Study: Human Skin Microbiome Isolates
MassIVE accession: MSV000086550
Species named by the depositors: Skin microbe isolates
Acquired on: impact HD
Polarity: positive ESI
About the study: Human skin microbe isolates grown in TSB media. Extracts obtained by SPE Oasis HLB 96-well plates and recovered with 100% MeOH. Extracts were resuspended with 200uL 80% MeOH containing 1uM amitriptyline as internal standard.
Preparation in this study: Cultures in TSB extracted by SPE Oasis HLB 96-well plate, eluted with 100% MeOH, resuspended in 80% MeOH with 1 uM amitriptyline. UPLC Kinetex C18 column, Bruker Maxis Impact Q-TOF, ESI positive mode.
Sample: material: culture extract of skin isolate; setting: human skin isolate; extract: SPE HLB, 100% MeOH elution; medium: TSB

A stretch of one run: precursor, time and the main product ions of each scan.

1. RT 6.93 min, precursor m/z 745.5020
strong (>30%): 194.9816
medium (5-30%): 551.5006 552.5044 575.5004 603.5339 745.5038
weak (<5%): 549.4847 573.4843 576.5048

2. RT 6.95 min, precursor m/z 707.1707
strong (>30%): 707.1708
medium (5-30%): 223.0439 299.0505 355.0584 356.0612 357.0581 361.0168 537.4858
weak (<5%): 73.0088 109.0698 149.0161 167.0326 194.9832 225.0376 226.0268 227.0225 281.0389 283.0362 284.9956 285.9969 286.9948 300.0487 301.0492 341.0053 343.0109 358.0582 359.0195 360.0190 362.0191 372.0938 373.0836 374.0852 430.0856 431.0847 432.0848 538.4872

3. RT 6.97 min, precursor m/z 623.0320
strong (>30%): 477.9851 540.0039 558.0153 623.0314
medium (5-30%): 269.9220 289.9305 290.9143 331.9426 351.9499 353.9474 393.9635 413.9710 415.9653 455.9813 457.9777 475.9891 541.0071
weak (<5%): 125.9626 287.9334 291.9258 329.9481 333.9401 395.9597 478.9819

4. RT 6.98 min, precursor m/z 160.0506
strong (>30%): 130.0361 160.0512
medium (5-30%): 115.0234 117.0262 131.0412 132.0518 142.0417 143.0456 158.0358
weak (<5%): 116.0250 144.0481

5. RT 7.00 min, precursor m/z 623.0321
strong (>30%): 477.9849 540.0035 558.0140 623.0316
medium (5-30%): 269.9220 289.9304 290.9136 331.9427 333.9383 351.9511 393.9638 413.9700 415.9662 455.9824 457.9786 475.9893 541.0070
weak (<5%): 287.9335 329.9467 353.9451 373.9559

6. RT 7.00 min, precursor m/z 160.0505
strong (>30%): 130.0363 160.0501
medium (5-30%): 115.0238 116.0271 117.0259 131.0421 132.0517 142.0392 143.0457 144.0462
weak (<5%): 118.0298

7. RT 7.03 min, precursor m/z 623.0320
strong (>30%): 477.9848 540.0042 623.0314
medium (5-30%): 289.9311 331.9422 351.9503 373.9557 393.9633 413.9696 415.9658 455.9818 457.9780 475.9897 541.0052 558.0159
weak (<5%): 269.9219 333.9382 353.9456 395.9591

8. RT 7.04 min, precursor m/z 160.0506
strong (>30%): 115.0237 130.0360 160.0513
medium (5-30%): 117.0262 120.0273 131.0403 132.0530 142.0385 143.0446
weak (<5%): 103.0208 118.0319 128.0183

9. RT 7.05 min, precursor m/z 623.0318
strong (>30%): 477.9856 540.0037 558.0140 623.0319
medium (5-30%): 289.9293 331.9421 333.9385 351.9496 353.9472 393.9626 413.9701 415.9660 455.9818 457.9771 475.9899 541.0066
weak (<5%): 269.9218 287.9337 290.9135 329.9465 373.9561

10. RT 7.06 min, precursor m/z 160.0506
strong (>30%): 130.0367
medium (5-30%): 115.0237 117.0259 131.0407 132.0517 143.0458 160.0499
weak (<5%): 116.0273

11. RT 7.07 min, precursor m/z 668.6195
strong (>30%): 283.2489 311.2825
medium (5-30%): 284.2547 312.2857 668.6151
weak (<5%): 229.1348 309.2627 473.2745 495.4395

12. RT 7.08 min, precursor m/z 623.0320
strong (>30%): 477.9854 540.0037 558.0150 623.0316
medium (5-30%): 125.9619 289.9297 290.9147 331.9429 351.9499 353.9455 393.9638 413.9697 415.9662 455.9825 457.9790 475.9885 541.0068
weak (<5%): 269.9209 291.9252 329.9492 333.9376 373.9553

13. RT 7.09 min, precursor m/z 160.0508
strong (>30%): 130.0360 143.0459 160.0491
medium (5-30%): 115.0233 116.0258 117.0255 131.0417 132.0522 142.0373 158.0334

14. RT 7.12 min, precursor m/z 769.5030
strong (>30%): 194.9816
medium (5-30%): 163.9823 198.9545 575.5029 576.4982 594.5538 625.5214 767.4829 769.5057
weak (<5%): 176.9714

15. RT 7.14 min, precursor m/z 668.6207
strong (>30%): 283.2493 311.2826
medium (5-30%): 284.2538 312.2865 668.6217
weak (<5%): 309.2677 498.2755 622.0188

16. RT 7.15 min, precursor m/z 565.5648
strong (>30%): 282.2656 310.2987
medium (5-30%): 281.2805 283.2661 284.2755 299.2915 309.3119 311.3015 327.3262
weak (<5%): 300.2906 312.3083 328.3308 565.5600

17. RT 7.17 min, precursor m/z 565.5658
strong (>30%): 282.2653 310.2986
medium (5-30%): 281.2806 283.2678 284.2758 299.2908 300.2969 309.3118 311.2978 327.3263 565.5639

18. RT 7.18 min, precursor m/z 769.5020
strong (>30%): 194.9810
medium (5-30%): 163.9821 198.9530 575.5050 576.5019 597.4935 767.4840 769.4967
weak (<5%): 120.9376

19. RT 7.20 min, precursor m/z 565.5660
strong (>30%): 282.2656 283.2684 310.2978
medium (5-30%): 281.2800 299.2926 300.2945 309.3135 311.3015 312.3111 327.3246 565.5602

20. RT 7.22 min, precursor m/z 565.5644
strong (>30%): 282.2649 310.2982
medium (5-30%): 281.2803 283.2686 299.2937 309.3132 311.3012 327.3255 328.3285
weak (<5%): 284.2741 312.3086 565.5688

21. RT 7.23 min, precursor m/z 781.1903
strong (>30%): 781.1913
medium (5-30%): 122.0674 223.0449 284.9960 299.0508 300.0486 301.0461 355.0598 356.0618 357.0566 359.0175 360.0189 361.0174 371.0934
weak (<5%): 105.0386 149.0181 167.0327 198.9519 224.0463 225.0258 266.9832 267.9829 281.0360 282.0384 285.9970 286.9934 297.0651 298.0728 341.0111 343.0071 358.0585 372.0925 373.0874 429.0851 430.0908 431.0841

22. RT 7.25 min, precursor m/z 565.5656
strong (>30%): 282.2656 310.2983
medium (5-30%): 281.2816 283.2675 299.2932 309.3139 311.3012 327.3275
weak (<5%): 300.2943 312.3072 328.3312 565.5670

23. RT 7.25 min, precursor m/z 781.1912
strong (>30%): 781.1920
medium (5-30%): 223.0426 284.9960 285.9993 299.0487 300.0500 301.0462 355.0597 356.0593 357.0580 359.0187 360.0201 361.0172 371.0912 373.0899 431.0822
weak (<5%): 73.0092 105.0364 122.0667 149.0176 224.0446 225.0254 225.0422 281.0370 282.0350 286.9941 302.0457 341.0076 343.0096 358.0582 359.0612 362.0234 372.0907 429.0803 430.0842 551.3303

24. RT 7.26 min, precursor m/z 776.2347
strong (>30%): 299.0491 355.0601 356.0601 359.0205 371.0923
medium (5-30%): 149.0187 167.0309 223.0448 224.0455 225.0246 266.9827 281.0360 282.0381 284.9952 297.0698 300.0506 301.0470 341.0078 357.0587 360.0200 361.0172 372.0934 373.0836 415.0295 429.0814 430.0807 431.0790 445.1179
weak (<5%): 73.0090 285.9966 374.0781 446.1161

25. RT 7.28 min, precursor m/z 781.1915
strong (>30%): 781.1906
medium (5-30%): 223.0466 225.0231 299.0493 300.0485 301.0457 355.0610 356.0618 357.0567 359.0152 360.0183 361.0194 371.0920 373.0862
weak (<5%): 73.0082 105.0376 122.0660 149.0190 167.0286 224.0479 266.9817 281.0359 282.0398 284.9945 285.9923 286.9951 342.0089 358.0615 372.0947 429.0795 430.0830 431.0801 432.0836 551.3259 607.3902 663.4633

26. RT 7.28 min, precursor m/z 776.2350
strong (>30%): 284.9959 299.0486 355.0600 356.0605 359.0206
medium (5-30%): 73.0086 167.0291 223.0450 224.0431 225.0253 266.9843 281.0374 282.0379 285.9971 297.0670 300.0484 301.0483 341.0077 357.0579 358.0564 360.0190 361.0193 371.0919 372.0951 373.0792 429.0826 430.0852 431.0763 445.1155
weak (<5%): 149.0197 194.9810 415.0340 503.1075

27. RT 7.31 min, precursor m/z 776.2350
strong (>30%): 223.0455 299.0501 355.0594 356.0616 359.0188
medium (5-30%): 73.0090 149.0189 167.0321 224.0432 225.0263 266.9835 281.0372 282.0381 284.9942 285.9977 297.0705 300.0486 301.0464 341.0063 357.0598 360.0181 361.0158 371.0910 372.0947 373.0833 415.0318 429.0808 430.0808 431.0810 445.1118 447.1103
weak (<5%): 267.9843 283.0324 286.9922

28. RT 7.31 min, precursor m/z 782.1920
strong (>30%): 782.1939
medium (5-30%): 105.0375 122.0665 194.9823 223.0462 225.0429 299.0486 300.0561 301.0519 355.0576 356.0601 357.0575 359.0220 360.0166 361.0172 374.0909 432.0826 551.3241 607.3920 663.4577
weak (<5%): 124.0593 149.0179 284.9965 285.9921 286.9931 343.0124 358.0583 371.0954 373.0904 429.0826 431.0831 495.2642 505.1062 552.3291 608.3978 780.3946

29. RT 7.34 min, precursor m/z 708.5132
strong (>30%): 495.2617 496.2664 537.4849 551.3253 552.3279 607.3872 608.3989 663.4533
medium (5-30%): 95.0508 109.0698 123.0869 151.1239 194.9792 225.0222 269.2339 356.0580 357.0608 371.0910 439.1947 440.1989 497.2589 538.4827 539.4951 553.3383 609.3970 664.4554 705.2096 705.3781 705.4815 706.2032 706.3839

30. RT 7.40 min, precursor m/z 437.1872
strong (>30%): 437.1885
medium (5-30%): 70.0262 183.1257 229.1357
